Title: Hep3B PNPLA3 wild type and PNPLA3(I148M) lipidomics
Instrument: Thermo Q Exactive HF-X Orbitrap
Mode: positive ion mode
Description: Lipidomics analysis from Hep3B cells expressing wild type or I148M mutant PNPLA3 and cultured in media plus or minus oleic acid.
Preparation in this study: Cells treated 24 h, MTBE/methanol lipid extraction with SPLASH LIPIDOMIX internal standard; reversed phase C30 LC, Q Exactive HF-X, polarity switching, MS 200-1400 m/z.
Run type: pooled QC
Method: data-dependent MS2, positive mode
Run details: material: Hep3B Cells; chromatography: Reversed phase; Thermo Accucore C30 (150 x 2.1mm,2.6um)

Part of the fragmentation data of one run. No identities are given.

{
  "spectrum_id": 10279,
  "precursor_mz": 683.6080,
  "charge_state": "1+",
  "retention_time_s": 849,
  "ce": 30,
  "mz": [90.924,105.070,169.802,174.032,213.163,302.783,305.977,355.298,382.388,383.389,384.325,464.131,669.911],
  "y": [12,36,12,11,12,30,11,15,21,11,100,10,12]
}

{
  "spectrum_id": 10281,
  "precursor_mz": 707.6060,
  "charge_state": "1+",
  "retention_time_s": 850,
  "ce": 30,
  "mz": [52.980,74.905,106.852,136.073,155.834,184.073,199.806,273.989,302.794,324.995,542.602,559.843,701.051,707.605],
  "y": [16,16,15,15,14,42,18,17,60,16,16,18,25,100]
}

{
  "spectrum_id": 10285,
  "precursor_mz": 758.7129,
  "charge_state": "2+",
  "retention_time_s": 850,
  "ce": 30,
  "mz": [184.073,239.094,299.061,302.796,359.028,384.325,386.340,401.352,471.070,617.549,618.458,828.830,1407.073],
  "y": [100,3,10,10,5,5,3,3,3,15,3,3,3]
}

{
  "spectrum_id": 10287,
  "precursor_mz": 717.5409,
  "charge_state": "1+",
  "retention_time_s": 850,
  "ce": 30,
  "mz": [150.037,156.094,164.215,245.051,302.792,384.327,492.018,544.194,586.536,607.838,711.807,711.872],
  "y": [10,11,11,11,100,14,12,12,14,12,18,19]
}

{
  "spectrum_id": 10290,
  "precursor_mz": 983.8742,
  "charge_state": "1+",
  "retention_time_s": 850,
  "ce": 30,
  "mz": [105.070,117.070,131.085,145.101,302.796,355.298,367.299,384.325,384.354,401.352],
  "y": [6,4,5,4,9,14,4,100,5,30]
}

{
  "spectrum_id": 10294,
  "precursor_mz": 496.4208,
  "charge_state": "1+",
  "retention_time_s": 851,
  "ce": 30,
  "mz": [52.972,89.060,154.182,195.121,210.943,210.960,261.897,302.799,312.321,339.082,354.735,373.979,459.403],
  "y": [23,51,33,25,100,36,26,36,27,28,30,27,32]
}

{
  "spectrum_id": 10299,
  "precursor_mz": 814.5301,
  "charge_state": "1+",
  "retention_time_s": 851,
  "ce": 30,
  "mz": [86.097,114.128,130.159,184.073,185.076,185.990,186.078,302.782,302.802,351.227,379.210,465.237,703.469,814.529],
  "y": [5,6,3,100,18,4,9,7,5,4,3,6,7,7]
}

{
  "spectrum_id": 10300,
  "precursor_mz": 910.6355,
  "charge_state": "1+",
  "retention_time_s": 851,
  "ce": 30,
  "mz": [114.116,126.921,156.090,210.814,214.878,301.099,302.781,302.803,526.436,528.191,748.689,770.442,784.805,873.001],
  "y": [48,45,48,51,47,49,99,100,50,47,51,57,52,56]
}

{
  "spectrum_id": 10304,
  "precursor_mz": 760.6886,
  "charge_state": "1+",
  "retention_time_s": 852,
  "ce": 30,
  "mz": [86.097,184.073],
  "y": [4,100]
}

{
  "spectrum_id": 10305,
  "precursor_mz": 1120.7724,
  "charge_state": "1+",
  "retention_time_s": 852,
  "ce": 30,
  "mz": [250.253,264.268,302.783,302.804,392.042,427.211,455.257,638.453,654.888,668.394,728.505,786.371,831.481,1027.649],
  "y": [97,100,68,36,24,22,22,22,25,22,23,26,27,27]
}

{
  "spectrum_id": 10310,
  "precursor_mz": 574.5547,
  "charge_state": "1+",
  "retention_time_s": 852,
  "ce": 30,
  "mz": [51.035,61.893,94.900,262.253,280.263,302.789,303.736,436.731,444.263,445.386,455.723],
  "y": [11,12,11,100,17,40,13,13,17,14,14]
}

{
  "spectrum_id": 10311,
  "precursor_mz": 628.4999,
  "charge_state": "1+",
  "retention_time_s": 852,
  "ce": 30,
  "mz": [50.930,53.941,79.875,89.060,133.086,163.983,226.092,302.800,411.168,477.323],
  "y": [31,30,37,73,70,37,33,100,33,41]
}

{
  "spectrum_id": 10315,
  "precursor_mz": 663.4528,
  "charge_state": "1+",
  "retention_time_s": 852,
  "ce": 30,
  "mz": [68.060,100.112,172.194,189.162,227.202,289.094,302.793,364.356,381.384,416.504,439.202,495.265,551.326,645.628],
  "y": [12,36,13,14,13,13,76,27,100,13,25,67,19,18]
}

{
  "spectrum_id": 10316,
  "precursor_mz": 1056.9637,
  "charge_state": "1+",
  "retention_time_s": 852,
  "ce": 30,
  "mz": [74.097,302.791,384.325,401.353,1047.829],
  "y": [96,100,95,40,24]
}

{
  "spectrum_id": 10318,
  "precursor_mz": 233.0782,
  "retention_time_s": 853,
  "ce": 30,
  "mz": [99.880,128.102,195.213,233.078],
  "y": [24,24,23,100]
}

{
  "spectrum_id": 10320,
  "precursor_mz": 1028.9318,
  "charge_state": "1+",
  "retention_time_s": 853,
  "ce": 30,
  "mz": [117.070,131.085,144.127,175.960,284.103,302.801,355.298,367.299,384.325,401.352,665.595,702.293,749.126,840.614],
  "y": [4,4,4,4,4,12,12,6,100,43,8,6,4,5]
}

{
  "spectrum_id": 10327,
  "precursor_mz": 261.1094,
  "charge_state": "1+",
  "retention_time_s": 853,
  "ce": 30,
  "mz": [81.106,82.919,261.110],
  "y": [51,40,100]
}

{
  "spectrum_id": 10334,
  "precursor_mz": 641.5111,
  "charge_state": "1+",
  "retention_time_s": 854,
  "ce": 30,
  "mz": [105.070,188.922,211.004,253.244,271.806,356.359,383.921,386.342,457.041,531.526,628.734,641.508],
  "y": [42,30,30,37,37,32,34,49,42,40,35,100]
}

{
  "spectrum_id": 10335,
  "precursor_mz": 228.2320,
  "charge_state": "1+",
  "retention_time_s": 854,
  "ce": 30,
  "mz": [75.879,90.923,103.143,116.912,149.059,182.787,205.039,228.232],
  "y": [8,8,7,7,27,7,16,100]
}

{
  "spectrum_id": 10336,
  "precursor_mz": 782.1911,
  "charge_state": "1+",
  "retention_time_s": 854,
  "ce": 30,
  "mz": [102.896,146.982,184.073,277.986,300.210,302.800,405.024,440.741,599.504,735.621],
  "y": [16,60,100,16,15,25,16,16,16,21]
}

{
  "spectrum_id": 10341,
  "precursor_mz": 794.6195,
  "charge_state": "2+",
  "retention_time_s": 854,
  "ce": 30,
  "mz": [157.844,184.073,193.120,214.415,280.866,302.787,416.334,449.150,465.470,608.525,649.366,703.029,1189.266,1472.893],
  "y": [12,100,15,13,12,56,13,12,12,13,12,23,15,16]
}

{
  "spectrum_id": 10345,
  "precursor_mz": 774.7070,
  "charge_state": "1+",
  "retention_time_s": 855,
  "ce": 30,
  "mz": [74.097,86.097,184.073],
  "y": [9,4,100]
}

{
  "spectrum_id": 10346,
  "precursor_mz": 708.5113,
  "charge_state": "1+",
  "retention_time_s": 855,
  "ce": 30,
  "mz": [60.936,64.883,69.064,175.804,194.034,205.965,302.782,302.803,473.896,477.269,488.250,495.265,551.326,701.902],
  "y": [18,19,18,19,20,21,56,31,19,21,21,100,74,26]
}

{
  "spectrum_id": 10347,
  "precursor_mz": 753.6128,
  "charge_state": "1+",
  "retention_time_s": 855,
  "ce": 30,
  "mz": [62.054,117.903,184.073,215.116,302.786,389.291],
  "y": [12,12,100,12,25,13]
}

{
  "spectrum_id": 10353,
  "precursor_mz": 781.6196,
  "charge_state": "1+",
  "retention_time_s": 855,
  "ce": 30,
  "mz": [85.865,86.097,113.027,146.982,266.298,302.248,302.802,410.762,482.890,488.846,598.553,722.544],
  "y": [19,28,19,36,20,18,38,20,21,20,100,25]
}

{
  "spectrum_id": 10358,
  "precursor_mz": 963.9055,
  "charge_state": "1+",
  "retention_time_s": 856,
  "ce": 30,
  "mz": [100.112,264.178,291.907,302.794,348.834,364.356,370.780,378.152,381.383,393.848,423.295,442.317,645.628],
  "y": [27,7,9,14,9,23,9,9,100,8,8,9,46]
}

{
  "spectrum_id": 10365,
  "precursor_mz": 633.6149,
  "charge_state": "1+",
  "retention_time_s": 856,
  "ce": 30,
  "mz": [74.087,74.089,83.977,85.943,177.078,177.192,203.073,299.044,302.797,464.328,624.491],
  "y": [21,21,22,19,21,23,19,21,100,24,20]
}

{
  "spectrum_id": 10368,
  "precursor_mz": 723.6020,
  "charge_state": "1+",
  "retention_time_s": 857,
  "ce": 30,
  "mz": [51.913,57.021,61.023,95.994,199.081,214.206,218.042,302.786,358.871,383.733,495.264,571.481,592.999,723.600],
  "y": [6,6,5,5,6,6,6,26,5,6,11,6,6,100]
}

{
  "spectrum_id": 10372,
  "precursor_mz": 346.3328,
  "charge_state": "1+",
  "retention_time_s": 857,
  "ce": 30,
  "mz": [69.891,77.924,114.051,212.226,212.241,212.934,225.130,302.794,346.332],
  "y": [22,21,22,53,100,18,23,43,86]
}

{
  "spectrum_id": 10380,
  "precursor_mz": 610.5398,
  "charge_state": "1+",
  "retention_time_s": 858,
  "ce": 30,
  "mz": [64.079,92.023,125.039,131.996,238.121,302.796,336.254,405.752,610.539],
  "y": [18,15,15,19,18,68,17,18,100]
}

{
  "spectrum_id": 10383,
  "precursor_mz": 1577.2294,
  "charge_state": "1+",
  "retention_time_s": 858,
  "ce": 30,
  "mz": [184.073,185.076,212.688,212.700],
  "y": [100,5,3,10]
}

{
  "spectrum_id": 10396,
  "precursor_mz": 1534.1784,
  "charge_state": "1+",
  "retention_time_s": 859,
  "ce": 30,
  "mz": [184.073,185.076,242.858,260.053,302.781,302.806,341.321,406.811,439.768,717.055,717.134,803.529,953.146,1009.721],
  "y": [100,5,5,5,24,16,5,7,5,6,8,5,5,5]
}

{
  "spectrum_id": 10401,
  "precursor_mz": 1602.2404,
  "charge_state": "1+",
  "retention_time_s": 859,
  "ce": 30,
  "mz": [184.073,210.453,210.464,302.790],
  "y": [100,3,18,5]
}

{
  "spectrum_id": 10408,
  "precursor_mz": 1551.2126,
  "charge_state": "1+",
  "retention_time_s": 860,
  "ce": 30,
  "mz": [184.073,185.076,302.793,718.064],
  "y": [100,6,13,3]
}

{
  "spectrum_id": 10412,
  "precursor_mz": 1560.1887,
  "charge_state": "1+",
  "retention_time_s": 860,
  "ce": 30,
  "mz": [184.073,302.794,1465.855],
  "y": [100,12,3]
}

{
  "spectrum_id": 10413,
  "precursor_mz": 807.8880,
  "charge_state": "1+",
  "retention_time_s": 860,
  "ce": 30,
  "mz": [86.097,96.107,115.144,140.867,146.982,162.205,184.073,302.781,302.803,340.841,624.569,713.669,766.200],
  "y": [47,23,21,25,36,19,64,89,86,26,100,36,24]
}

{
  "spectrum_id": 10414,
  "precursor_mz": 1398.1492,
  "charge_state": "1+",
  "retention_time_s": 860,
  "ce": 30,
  "mz": [121.883,139.923,146.982,172.172,186.823,222.878,302.786,302.809,627.533,713.776,1036.150],
  "y": [18,16,29,15,16,14,100,32,17,30,23]
}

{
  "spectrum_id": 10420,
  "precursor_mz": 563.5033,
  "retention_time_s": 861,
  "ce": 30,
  "mz": [57.070,60.939,69.045,71.086,83.086,91.088,95.086,159.871,162.842,217.998,252.720,302.788],
  "y": [49,30,51,36,37,29,42,36,31,32,32,100]
}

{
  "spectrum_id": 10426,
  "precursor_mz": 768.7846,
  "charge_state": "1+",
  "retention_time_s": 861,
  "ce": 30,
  "mz": [120.966,152.157,164.008,184.073,230.163,302.793,376.889,603.025,702.622],
  "y": [54,22,49,33,24,100,23,27,31]
}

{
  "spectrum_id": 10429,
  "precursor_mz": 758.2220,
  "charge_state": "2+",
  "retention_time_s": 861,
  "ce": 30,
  "mz": [184.073,239.095,264.268,265.273,299.062,302.791,341.304,346.390,359.028,408.774,415.036,617.549,701.872],
  "y": [100,3,4,3,13,12,10,3,9,3,5,12,3]
}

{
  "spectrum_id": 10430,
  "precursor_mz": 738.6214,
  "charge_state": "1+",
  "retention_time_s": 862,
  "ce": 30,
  "mz": [51.937,68.014,252.268,264.268,282.279,302.779,302.797,355.944,600.182],
  "y": [5,6,10,100,10,7,19,7,6]
}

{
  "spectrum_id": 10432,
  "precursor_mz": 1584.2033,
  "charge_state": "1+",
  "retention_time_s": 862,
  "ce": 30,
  "mz": [125.000,184.073,302.782,302.806,719.013],
  "y": [4,100,14,7,4]
}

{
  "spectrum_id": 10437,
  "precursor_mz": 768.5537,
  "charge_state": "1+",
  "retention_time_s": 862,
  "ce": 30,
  "mz": [116.032,120.966,164.008,184.073,281.182,302.791,375.943,411.073,461.265,477.930,627.528],
  "y": [31,52,100,35,34,64,34,36,35,40,38]
}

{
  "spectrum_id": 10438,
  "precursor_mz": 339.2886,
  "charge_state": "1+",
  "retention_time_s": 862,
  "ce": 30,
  "mz": [57.034,69.070,71.086,81.070,83.086,95.086,97.102,121.101,123.878,135.116,138.988,279.097,302.795,339.288],
  "y": [36,58,28,28,65,49,40,27,27,29,25,26,46,100]
}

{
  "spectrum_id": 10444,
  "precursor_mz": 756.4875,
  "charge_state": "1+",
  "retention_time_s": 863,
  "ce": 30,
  "mz": [121.948,184.073,252.268,264.268,282.279,302.782,356.181,449.776,513.430,701.633],
  "y": [7,12,19,100,13,25,7,7,8,10]
}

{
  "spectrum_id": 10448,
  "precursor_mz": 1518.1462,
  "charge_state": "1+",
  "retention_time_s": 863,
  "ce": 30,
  "mz": [106.595,184.074,265.252,302.781,302.803,500.244,519.637,605.550,631.564,720.391,720.463,762.518,1058.675,1298.465],
  "y": [8,19,13,37,32,11,8,100,97,26,11,8,8,10]
}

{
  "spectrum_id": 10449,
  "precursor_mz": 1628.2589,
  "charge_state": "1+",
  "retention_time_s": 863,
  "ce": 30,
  "mz": [184.073,302.801],
  "y": [100,5]
}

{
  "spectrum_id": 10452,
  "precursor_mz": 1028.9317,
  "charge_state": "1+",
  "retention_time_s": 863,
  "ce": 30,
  "mz": [172.969,205.802,266.788,302.783,302.803,355.299,367.299,384.326,401.352,508.668,665.600,819.818],
  "y": [5,4,5,8,7,11,5,100,41,5,5,6]
}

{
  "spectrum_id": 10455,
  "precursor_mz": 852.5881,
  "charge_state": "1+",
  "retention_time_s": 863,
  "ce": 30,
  "mz": [67.947,86.097,95.106,155.198,162.955,184.073,302.787,302.805,817.059],
  "y": [16,24,12,12,39,100,44,12,16]
}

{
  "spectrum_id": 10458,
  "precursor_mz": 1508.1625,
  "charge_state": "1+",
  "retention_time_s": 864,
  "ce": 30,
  "mz": [150.844,181.711,184.073,186.225,210.737,210.749,210.760,223.538,243.049,302.794,329.647,948.723,1217.592,1404.982],
  "y": [4,3,100,3,6,36,5,3,3,11,4,5,4,4]
}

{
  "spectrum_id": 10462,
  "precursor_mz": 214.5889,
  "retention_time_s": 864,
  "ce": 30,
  "mz": [68.991,80.991,95.893,191.023,196.901],
  "y": [67,100,73,89,78]
}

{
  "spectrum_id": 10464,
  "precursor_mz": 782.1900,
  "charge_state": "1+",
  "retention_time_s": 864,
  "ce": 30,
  "mz": [68.908,86.097,146.981,172.013,178.134,184.073,188.027,199.825,224.146,249.078,287.204,302.798,599.554,768.208],
  "y": [10,16,39,11,10,100,10,11,11,12,13,43,13,13]
}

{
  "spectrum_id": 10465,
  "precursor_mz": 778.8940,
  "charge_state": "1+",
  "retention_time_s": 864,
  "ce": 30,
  "mz": [113.141,206.108,281.115,302.788,342.720,406.666,428.256,509.005],
  "y": [22,25,26,100,29,26,27,26]
}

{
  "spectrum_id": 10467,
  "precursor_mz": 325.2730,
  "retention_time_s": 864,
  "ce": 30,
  "mz": [69.070,83.086,90.082,95.086,97.101,109.101,111.117,121.101,156.888,241.853,302.798,325.272],
  "y": [44,66,26,38,38,33,30,38,28,32,100,87]
}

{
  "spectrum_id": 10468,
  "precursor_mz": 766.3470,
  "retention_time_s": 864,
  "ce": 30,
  "mz": [59.038,75.923,109.965,184.073,185.076,186.077,200.052,302.782,302.805,319.861,355.156],
  "y": [11,15,11,100,37,33,13,28,22,12,11]
}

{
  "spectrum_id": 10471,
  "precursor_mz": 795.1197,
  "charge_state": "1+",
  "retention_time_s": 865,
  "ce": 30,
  "mz": [86.097,120.966,164.008,184.073,239.943,302.796,326.738,501.775,504.089,548.810,632.571,654.552,696.436,701.614],
  "y": [20,81,79,100,17,61,17,17,17,17,18,26,23,24]
}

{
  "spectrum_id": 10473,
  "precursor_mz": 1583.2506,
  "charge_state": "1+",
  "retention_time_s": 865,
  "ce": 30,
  "mz": [139.985,146.982,156.338,184.073,221.070,251.812,252.116,302.791,605.549,627.530,628.535,653.547,696.073],
  "y": [4,30,5,100,5,4,4,16,8,11,6,10,5]
}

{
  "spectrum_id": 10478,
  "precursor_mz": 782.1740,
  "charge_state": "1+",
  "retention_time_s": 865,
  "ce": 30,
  "mz": [66.037,82.960,109.903,146.981,169.169,184.073,302.791,536.540,598.549,599.553],
  "y": [12,11,12,33,15,100,47,15,38,20]
}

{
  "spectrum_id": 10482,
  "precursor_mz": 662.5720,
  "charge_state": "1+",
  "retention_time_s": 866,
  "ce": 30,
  "mz": [95.086,156.901,163.952,242.189,302.794,339.288,363.288,468.414,538.333,658.394],
  "y": [36,31,29,33,100,94,69,37,28,31]
}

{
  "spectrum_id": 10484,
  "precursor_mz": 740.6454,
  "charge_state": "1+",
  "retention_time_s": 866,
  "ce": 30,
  "mz": [61.987,76.058,104.018,278.738,302.780,302.801,431.837,701.506,737.499],
  "y": [32,33,40,32,64,100,34,48,38]
}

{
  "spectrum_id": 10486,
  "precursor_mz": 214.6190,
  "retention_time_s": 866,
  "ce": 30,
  "mz": [78.001,122.044,132.963,169.086],
  "y": [100,79,93,85]
}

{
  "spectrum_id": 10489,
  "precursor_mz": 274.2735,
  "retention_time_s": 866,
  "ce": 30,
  "mz": [71.902,174.009,182.861,244.857,247.274,248.157,274.273],
  "y": [3,4,3,4,3,3,100]
}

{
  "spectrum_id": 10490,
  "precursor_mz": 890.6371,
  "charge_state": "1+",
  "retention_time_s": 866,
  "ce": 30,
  "mz": [80.962,101.995,184.073,195.825,215.778,244.973,250.252,262.253,302.799,370.180,463.680,558.162,573.562,702.930],
  "y": [5,7,100,6,6,6,6,51,28,6,7,6,6,10]
}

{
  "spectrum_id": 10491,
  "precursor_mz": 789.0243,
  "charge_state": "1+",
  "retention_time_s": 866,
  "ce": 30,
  "mz": [86.097,184.073],
  "y": [5,100]
}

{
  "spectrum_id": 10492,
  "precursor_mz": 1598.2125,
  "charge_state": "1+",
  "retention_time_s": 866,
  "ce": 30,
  "mz": [146.982,184.073,216.830,302.772,302.790,601.518,605.548,627.530,719.291,719.369,738.994,751.523,810.602,1179.601],
  "y": [100,77,14,16,93,14,28,81,23,18,14,19,14,15]
}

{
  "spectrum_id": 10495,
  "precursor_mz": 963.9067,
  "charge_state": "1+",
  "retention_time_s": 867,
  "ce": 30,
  "mz": [100.112,138.180,302.784,364.357,372.005,381.383,530.899,557.978,589.143,626.834,645.628,702.457,713.695,946.842],
  "y": [31,12,37,36,12,100,11,15,11,12,52,14,11,14]
}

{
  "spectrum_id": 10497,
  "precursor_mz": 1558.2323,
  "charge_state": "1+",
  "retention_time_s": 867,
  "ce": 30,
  "mz": [146.982,184.073,185.077,295.955,302.784,302.805,454.009,605.550,627.534,718.836],
  "y": [10,100,4,4,16,6,3,3,6,7]
}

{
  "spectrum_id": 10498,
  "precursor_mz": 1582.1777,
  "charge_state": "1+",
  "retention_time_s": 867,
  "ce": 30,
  "mz": [146.982,184.073,185.077,259.154,302.783,302.806,605.548,627.532,631.564,653.544,718.884,751.521,940.256,1557.002],
  "y": [100,79,16,15,85,39,45,54,41,64,41,17,17,16]
}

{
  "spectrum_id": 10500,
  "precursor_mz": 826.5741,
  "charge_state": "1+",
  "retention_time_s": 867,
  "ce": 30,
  "mz": [86.097,131.148,162.955,179.142,184.073,302.795,400.158,403.784,615.203,623.068,639.096,702.128,762.221,777.167],
  "y": [15,4,28,5,100,18,4,5,4,5,5,10,5,4]
}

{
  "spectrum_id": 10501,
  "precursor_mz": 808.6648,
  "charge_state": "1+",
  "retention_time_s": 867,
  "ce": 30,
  "mz": [86.097,121.990,146.981,154.104,168.192,184.073,262.252,302.787,302.805,338.116,541.004,647.878,704.540,781.334],
  "y": [18,12,15,11,11,95,100,32,13,11,11,13,13,13]
}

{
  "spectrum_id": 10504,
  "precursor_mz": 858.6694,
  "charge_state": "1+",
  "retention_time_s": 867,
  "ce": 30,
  "mz": [148.155,184.073,302.775,302.795,338.131,507.128,587.672,637.086,801.952],
  "y": [17,100,30,83,17,19,20,18,22]
}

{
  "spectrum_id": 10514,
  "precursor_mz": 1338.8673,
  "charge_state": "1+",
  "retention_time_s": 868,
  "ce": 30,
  "mz": [126.055,204.086,212.857,252.267,264.268,265.272,282.279,302.785,302.803,390.722,846.083,944.325,1042.437,1306.321],
  "y": [19,21,38,19,100,36,20,13,11,10,10,12,11,12]
}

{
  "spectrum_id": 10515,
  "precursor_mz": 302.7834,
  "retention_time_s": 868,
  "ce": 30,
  "mz": [55.522,62.094,63.107,63.775,71.703,73.216,147.501,162.672,197.531,210.660,210.671,210.686,261.362,302.787],
  "y": [8,9,8,8,8,8,8,8,8,20,100,17,8,24]
}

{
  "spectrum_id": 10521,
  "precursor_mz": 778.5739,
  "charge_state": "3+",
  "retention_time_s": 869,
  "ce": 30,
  "mz": [177.213,184.072,236.188,253.614,302.789,302.806,307.302,359.257,375.558,387.288,420.323,1000.018,1260.988,1323.585],
  "y": [23,35,23,24,100,26,29,84,27,52,42,26,25,31]
}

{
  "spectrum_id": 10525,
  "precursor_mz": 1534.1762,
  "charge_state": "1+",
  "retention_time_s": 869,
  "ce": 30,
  "mz": [184.073],
  "y": [100]
}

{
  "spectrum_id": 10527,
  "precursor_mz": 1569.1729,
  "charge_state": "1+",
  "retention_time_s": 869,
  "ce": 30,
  "mz": [146.982,184.073,211.806,302.777,302.799,389.269,395.351,605.549,606.551,681.582,682.582,722.376,722.444,1017.464],
  "y": [16,51,13,29,100,13,28,51,34,30,26,23,24,13]
}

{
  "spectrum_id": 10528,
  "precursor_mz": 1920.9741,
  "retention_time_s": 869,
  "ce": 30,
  "mz": [184.073,191.092,193.442,197.281,206.394,291.576,302.794,353.922,427.581,722.440,790.530,869.303,1048.995,1566.685],
  "y": [100,4,4,5,4,4,42,5,4,14,6,5,5,4]
}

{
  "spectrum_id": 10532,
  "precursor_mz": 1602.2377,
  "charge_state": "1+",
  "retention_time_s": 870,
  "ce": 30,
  "mz": [125.000,184.073,185.077],
  "y": [3,100,6]
}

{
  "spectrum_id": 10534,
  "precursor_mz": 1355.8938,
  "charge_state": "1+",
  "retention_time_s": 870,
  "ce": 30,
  "mz": [186.809,194.158,204.086,264.268,265.273,302.777,302.800,478.890,574.506,683.860,712.372,714.010,940.061,1020.274],
  "y": [18,18,27,79,25,39,100,23,18,19,50,19,22,20]
}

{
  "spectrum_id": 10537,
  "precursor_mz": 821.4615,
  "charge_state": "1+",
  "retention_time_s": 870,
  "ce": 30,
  "mz": [70.895,156.019,162.904,184.073,204.163,215.165,266.721,292.094,302.787,630.711,683.812,702.167,795.599,808.402],
  "y": [12,13,14,100,13,12,12,15,67,13,16,24,19,14]
}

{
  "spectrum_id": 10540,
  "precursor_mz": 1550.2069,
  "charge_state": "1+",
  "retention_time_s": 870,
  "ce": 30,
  "mz": [184.073,302.784],
  "y": [100,7]
}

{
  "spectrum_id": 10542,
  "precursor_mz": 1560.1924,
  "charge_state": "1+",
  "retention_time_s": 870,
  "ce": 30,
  "mz": [184.073],
  "y": [100]
}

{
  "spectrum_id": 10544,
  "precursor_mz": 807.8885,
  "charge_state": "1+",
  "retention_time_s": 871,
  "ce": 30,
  "mz": [84.103,93.066,163.997,169.913,184.073,211.818,302.786,311.944,435.673,440.185,624.570],
  "y": [13,12,13,13,49,100,21,14,13,15,19]
}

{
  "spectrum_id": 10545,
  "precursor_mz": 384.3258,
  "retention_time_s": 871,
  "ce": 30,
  "mz": [64.049,105.070,117.070,131.085,143.884,170.823,266.085,302.785,336.095,384.326],
  "y": [27,58,29,31,27,29,37,79,29,100]
}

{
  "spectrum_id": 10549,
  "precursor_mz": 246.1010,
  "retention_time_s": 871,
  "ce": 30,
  "mz": [84.960,93.045,111.084,143.996,163.028],
  "y": [100,17,16,22,28]
}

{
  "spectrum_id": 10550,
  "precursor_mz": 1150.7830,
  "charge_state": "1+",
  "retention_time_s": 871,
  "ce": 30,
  "mz": [252.268,264.268,282.280,302.795,336.078,401.467,411.916,412.009,474.190,500.404,826.956,854.479],
  "y": [15,100,9,29,7,8,7,7,7,7,8,9]
}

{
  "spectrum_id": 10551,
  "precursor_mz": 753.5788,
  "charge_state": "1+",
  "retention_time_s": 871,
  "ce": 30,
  "mz": [66.980,78.919,86.097,143.932,184.073,205.042,286.309,302.793,419.422,479.480,594.460,719.649,719.721,734.741],
  "y": [10,10,9,11,94,10,12,100,12,12,11,29,24,11]
}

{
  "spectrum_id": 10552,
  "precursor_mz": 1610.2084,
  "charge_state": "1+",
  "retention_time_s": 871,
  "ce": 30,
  "mz": [171.311,184.073,234.986,282.235,302.773,302.796,424.664,491.907,685.159,719.801,785.845,863.212,978.437,1512.163],
  "y": [4,100,4,4,8,36,5,5,4,12,5,5,5,6]
}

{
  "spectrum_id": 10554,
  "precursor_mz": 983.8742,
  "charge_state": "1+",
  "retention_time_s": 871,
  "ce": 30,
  "mz": [105.070,117.070,131.086,302.799,355.299,367.299,384.325,401.352,701.924],
  "y": [6,3,4,7,9,6,100,29,4]
}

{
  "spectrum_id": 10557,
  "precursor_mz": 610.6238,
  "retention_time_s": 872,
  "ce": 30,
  "mz": [110.901,118.870,211.795,262.253,281.294,282.279,302.793,309.326,310.309,313.103,327.336,404.978,435.921,463.143],
  "y": [11,12,12,15,19,29,100,15,21,11,13,12,12,11]
}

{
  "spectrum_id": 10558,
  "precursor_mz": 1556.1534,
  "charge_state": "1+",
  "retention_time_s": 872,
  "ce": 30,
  "mz": [146.981,184.073,302.784,302.807,605.548,606.553,627.533,628.534,717.744,717.818,751.523,752.529,1240.404,1351.270],
  "y": [41,100,31,12,8,7,22,19,11,7,8,6,6,7]
}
